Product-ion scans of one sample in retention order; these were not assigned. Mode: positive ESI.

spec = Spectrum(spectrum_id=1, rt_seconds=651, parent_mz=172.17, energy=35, Mz=np.array([112.91, 130.26, 130.90, 148.80, 151.42, 154.03]), I=np.array([10, 16, 100, 11, 6, 15]))

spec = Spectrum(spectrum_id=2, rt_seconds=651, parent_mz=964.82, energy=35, Mz=np.array([878.82, 891.04, 900.69, 933.86, 965.00]), I=np.array([11, 27, 19, 100, 93]))

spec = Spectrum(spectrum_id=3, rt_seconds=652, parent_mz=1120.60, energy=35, Mz=np.array([389.05, 1021.05]), I=np.array([100, 51]))

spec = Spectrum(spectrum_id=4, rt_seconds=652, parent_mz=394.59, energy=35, Mz=np.array([262.64, 269.26, 320.54, 348.67, 368.70]), I=np.array([100, 62, 83, 58, 68]))

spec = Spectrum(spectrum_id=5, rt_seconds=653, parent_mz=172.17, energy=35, Mz=np.array([129.92, 130.90, 136.24, 153.74]), I=np.array([7, 100, 5, 5]))

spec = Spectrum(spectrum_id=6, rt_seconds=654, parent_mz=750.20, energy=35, Mz=np.array([492.50, 546.90, 721.73]), I=np.array([100, 69, 76]))

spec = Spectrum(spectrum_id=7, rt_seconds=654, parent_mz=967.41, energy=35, Mz=np.array([288.96, 865.07, 928.18]), I=np.array([23, 40, 100]))

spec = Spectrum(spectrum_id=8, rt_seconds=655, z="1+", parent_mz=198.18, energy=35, Mz=np.array([82.96, 85.91, 94.95, 96.71, 98.08, 99.96, 107.01, 109.12, 120.98, 124.06, 125.14, 126.94, 128.12, 135.20, 137.81, 142.11, 156.90, 180.02]), I=np.array([100, 21, 19, 78, 12, 15, 36, 12, 34, 14, 51, 10, 13, 15, 15, 17, 71, 26]))

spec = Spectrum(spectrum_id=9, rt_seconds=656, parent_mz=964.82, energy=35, Mz=np.array([481.47]), I=np.array([100]))

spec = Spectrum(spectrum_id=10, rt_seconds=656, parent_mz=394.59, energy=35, Mz=np.array([281.27, 349.28]), I=np.array([74, 100]))

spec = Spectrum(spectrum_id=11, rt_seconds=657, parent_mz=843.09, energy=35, Mz=np.array([356.83]), I=np.array([100]))

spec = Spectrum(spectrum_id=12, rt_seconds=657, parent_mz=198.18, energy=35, Mz=np.array([68.92, 70.98, 71.83, 80.82, 83.05, 97.03, 99.99, 106.96, 109.13, 111.00, 114.08, 121.11, 128.26, 142.16, 156.87, 162.99, 179.89, 181.30]), I=np.array([25, 14, 14, 24, 100, 51, 25, 42, 22, 31, 58, 22, 15, 16, 96, 18, 41, 20]))

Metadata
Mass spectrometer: LTQ-FT (Thermo Fisher Scientific)
Sample: blank or medium control
Data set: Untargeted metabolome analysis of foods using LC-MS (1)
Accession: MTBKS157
